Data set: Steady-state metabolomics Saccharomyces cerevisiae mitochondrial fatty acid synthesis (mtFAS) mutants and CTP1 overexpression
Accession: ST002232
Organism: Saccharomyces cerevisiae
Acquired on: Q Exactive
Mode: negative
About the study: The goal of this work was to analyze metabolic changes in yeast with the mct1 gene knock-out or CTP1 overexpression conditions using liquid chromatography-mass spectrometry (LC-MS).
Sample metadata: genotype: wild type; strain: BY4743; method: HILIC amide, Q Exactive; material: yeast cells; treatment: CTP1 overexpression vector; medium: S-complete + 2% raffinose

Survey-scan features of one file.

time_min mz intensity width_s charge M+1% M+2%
12.33 700.971 2.9e6 4 1 18 14
12.33 738.927 2.2e6 4 1 19 -
12.33 298.069 4.1e6 11 1 17 -
12.35 603.004 1.4e7 4 1 19 -
12.35 134.916 3.4e6 8 - - -
12.35 360.984 3.4e6 6 1 13 -
12.35 324.032 5.8e6 8 - - -
12.36 156.991 7.3e6 8 1 5 -
12.36 259.013 3.0e6 4 - - -
12.36 647.065 2.9e6 5 - - -
12.36 445.981 7.7e6 4 1 20 -
12.36 96.970 4.8e6 2 - - -
12.36 268.916 3.1e6 4 - - -
12.37 157.026 2.5e6 10 - - -
12.39 133.015 1.4e7 6 1 5 1
12.39 128.039 6.5e6 4 1 5 -
12.39 115.004 4.8e6 7 1 5 -
12.40 154.062 9.5e6 11 1 8 -
12.40 132.030 6.3e6 7 1 5 -
12.40 441.034 6.3e6 4 1 23 6
12.40 113.025 5.2e6 4 - - -
12.40 175.061 3.3e6 6 - - -
12.40 333.059 9.4e6 5 1 10 3
12.42 300.049 5.4e6 6 1 12 -
12.42 146.046 3.6e6 25 - - -
12.42 511.106 2.3e6 11 1 17 -
12.43 578.009 4.6e6 4 1 18 -
12.44 557.080 2.8e6 5 - - -
12.44 277.033 2.3e6 7 - - -
12.45 541.057 1.2e7 6 1 24 4
12.45 662.102 1.1e7 6 1 24 6
12.45 460.146 5.6e6 5 1 22 7
12.45 496.179 2.3e6 13 - - -
12.45 798.034 2.2e6 5 - - -
12.46 1004.219 6.1e6 5 1 39 -
12.47 760.079 1.4e7 5 1 25 9
12.47 558.122 7.3e6 5 1 32 -
12.47 688.172 4.6e6 11 - - -
12.47 314.989 3.3e6 13 - - -
12.47 638.031 4.4e6 5 1 18 -
12.47 441.073 4.0e6 8 - - -
12.48 272.000 5.8e6 6 - - -
12.48 154.062 5.3e6 14 - - -
12.48 454.572 2.8e6 3 - - -
12.49 237.028 1.5e7 6 - - -
12.49 232.902 4.9e6 9 - - -
12.49 579.144 2.8e6 6 1 25 -
12.49 782.060 2.6e6 5 1 30 -
12.50 229.012 2.9e6 7 - - -
12.51 194.947 1.2e7 12 - - -
12.51 694.978 3.6e6 12 - - -
12.51 216.919 2.2e6 10 - - -
12.51 379.082 6.5e6 13 - - -
12.52 179.063 3.5e6 4 - - -
12.52 158.926 4.8e6 8 - - -
12.52 144.039 2.3e6 5 - - -
12.53 442.156 9.1e6 11 - - -
12.53 442.094 8.0e6 9 - - -
12.54 560.048 6.9e6 11 1 39 -
12.54 404.104 6.4e6 11 - - -
12.54 477.042 4.0e6 14 - - -
12.54 379.065 3.4e6 9 1 22 -
12.54 109.773 2.8e6 6 - - -
12.54 71.016 2.2e6 4 - - -
12.54 684.228 3.8e6 8 - - -
12.54 340.125 2.9e6 7 - - -
12.54 216.928 1.3e7 16 - - -
12.54 149.046 6.5e6 10 - - -
12.54 336.887 3.5e6 14 - - -
12.54 679.004 3.3e6 11 - - -
12.55 85.030 9.7e6 11 1 9 -
12.55 683.225 1.3e7 9 - - -
12.55 281.088 1.1e7 11 - - -
12.55 299.015 6.3e6 11 - - -
12.55 95.014 4.1e6 11 - - -
12.56 131.035 1.3e7 11 - - -
12.56 803.183 9.2e6 8 1 33 -
12.56 819.156 5.7e6 12 1 31 -
12.56 543.153 2.5e6 9 - - -
12.56 923.141 2.4e6 6 1 34 -
12.56 387.114 7.1e6 9 - - -
12.57 87.009 7.7e6 10 - - -
12.57 73.029 5.7e6 11 - - -
12.57 311.098 5.2e6 11 - - -
12.57 115.040 2.5e6 9 - - -
12.57 461.068 1.1e7 10 - - -
12.57 401.130 7.5e6 7 - - -
12.57 83.014 2.6e6 4 - - -
12.58 251.077 1.0e7 9 - - -
12.58 305.088 7.5e6 11 1 19 -
12.58 721.181 6.0e6 13 - - -
12.58 162.049 3.6e6 10 - - -
12.58 378.089 3.4e6 11 - - -
12.58 342.112 1.7e7 10 1 22 -
12.58 166.975 1.5e7 6 - - -
12.58 705.207 1.1e7 8 1 31 12
12.58 303.069 8.5e6 11 - - -
12.58 602.142 5.9e6 5 - - -
12.58 90.028 2.5e6 6 - - -
12.59 168.991 4.8e6 7 - - -
12.59 223.071 3.5e6 10 - - -
12.59 171.028 3.5e6 9 - - -
12.60 125.025 7.8e6 13 - - -
12.60 190.973 4.8e6 10 - - -
12.60 179.063 4.5e6 3 1 12 -
12.60 261.059 4.3e6 11 - - -
12.60 208.983 4.0e6 10 - - -
12.61 664.161 3.8e6 4 1 28 -
12.61 401.015 4.2e6 6 1 12 -
12.63 322.044 1.0e7 6 1 12 -
12.63 153.017 5.6e6 11 - - -
12.63 287.077 4.4e6 9 - - -
12.63 423.111 3.8e6 9 - - -
12.63 482.102 2.7e6 4 1 16 -
12.64 198.918 8.8e6 18 - - -
12.66 257.114 9.0e6 5 1 15 -
12.66 178.973 6.7e6 17 - - -
12.66 314.905 3.4e6 11 - - -
12.66 111.009 3.3e6 3 - - -
12.66 469.167 4.5e6 7 1 24 -
12.66 455.152 3.3e6 7 - - -
12.66 128.040 3.0e6 2 - - -
12.67 297.107 3.3e6 4 1 13 -
12.68 289.033 1.1e7 6 1 9 -
12.68 141.017 1.0e7 14 1 5 -
12.68 111.009 4.0e6 1 - - -
12.69 111.009 4.6e6 1 - - -
12.69 363.055 3.7e6 6 1 22 -
12.69 205.035 2.7e6 12 - - -
12.73 178.884 1.0e7 8 - - -
12.73 196.895 8.3e6 9 - - -
12.74 604.070 1.0e7 4 1 18 6
12.74 456.136 6.3e6 7 - - -
12.75 358.948 3.8e6 7 1 16 -
12.75 78.961 2.3e6 7 - - -
12.75 128.040 3.8e6 9 - - -
12.76 445.015 2.2e6 6 - - -
12.78 357.000 5.4e6 5 1 8 6
12.78 168.991 5.0e6 5 1 5 -
12.78 394.955 3.0e6 8 1 9 13
12.78 378.981 1.4e7 5 1 8 4
12.78 356.990 7.1e6 4 1 9 4
12.78 160.962 3.8e6 5 - - -
12.78 428.140 2.9e6 9 - - -
12.78 281.004 2.4e6 4 - - -
12.79 199.001 8.8e6 5 1 5 -
12.79 541.034 5.5e6 3 1 14 7
12.79 448.004 4.0e6 5 1 13 -
12.79 138.980 3.4e6 6 - - -
12.79 220.983 2.6e6 4 - - -
12.80 462.066 4.9e6 5 1 16 6
12.80 173.009 4.8e6 6 - - -
12.80 535.084 2.2e6 4 - - -
12.82 230.530 5.4e6 3 2 14 -
12.82 129.020 3.0e6 5 - - -
12.82 721.097 7.2e6 3 1 21 9
12.82 128.040 2.4e6 2 - - -
12.82 683.141 2.6e6 3 1 30 -
12.83 623.121 1.0e7 3 1 20 7
12.83 239.016 9.1e6 7 - - -
12.83 645.186 8.1e6 4 - - -
12.83 368.059 6.5e6 6 - - -
12.83 84.801 2.4e6 5 - - -
12.83 571.148 3.7e6 3 1 23 -
12.83 631.171 2.4e6 4 - - -
12.84 525.143 4.4e6 4 1 23 -
12.84 120.013 3.5e6 8 - - -
12.84 482.614 2.5e6 3 2 46 -
12.84 661.159 2.5e6 4 1 33 -
12.84 646.190 2.7e6 3 - - -
12.85 96.960 9.0e6 2 - - -
12.86 743.186 6.3e6 6 - - -
12.86 275.017 6.2e6 6 - - -
12.86 689.154 5.9e6 3 1 28 -
12.86 621.097 2.8e6 9 - - -
12.87 744.189 2.2e6 4 1 49 -
12.87 96.973 2.2e6 1 - - -
12.88 504.196 3.6e6 7 - - -
12.88 554.122 4.7e6 7 - - -
12.88 650.215 3.5e6 9 - - -
12.88 636.198 2.7e6 8 - - -
12.89 593.157 2.2e6 8 - - -
12.89 605.194 6.1e6 7 1 29 -
12.89 547.170 5.8e6 6 - - -
12.89 125.792 5.5e6 9 - - -
12.89 591.179 4.3e6 8 1 49 -
12.89 566.190 3.3e6 7 - - -
12.89 502.785 2.4e6 8 - - -
12.89 649.183 2.3e6 4 - - -
12.90 541.135 1.5e7 8 - - -
12.90 504.126 5.3e6 9 - - -
12.90 658.231 4.0e6 8 1 40 -
12.91 113.025 5.6e6 1 - - -
12.91 579.177 2.8e6 7 - - -
12.91 502.776 2.5e6 8 - - -
12.91 111.929 7.5e6 7 - - -
12.91 542.139 4.6e6 6 - - -
12.91 567.161 4.6e6 8 1 36 -
12.91 613.141 4.1e6 7 - - -
12.91 112.040 3.1e6 4 - - -
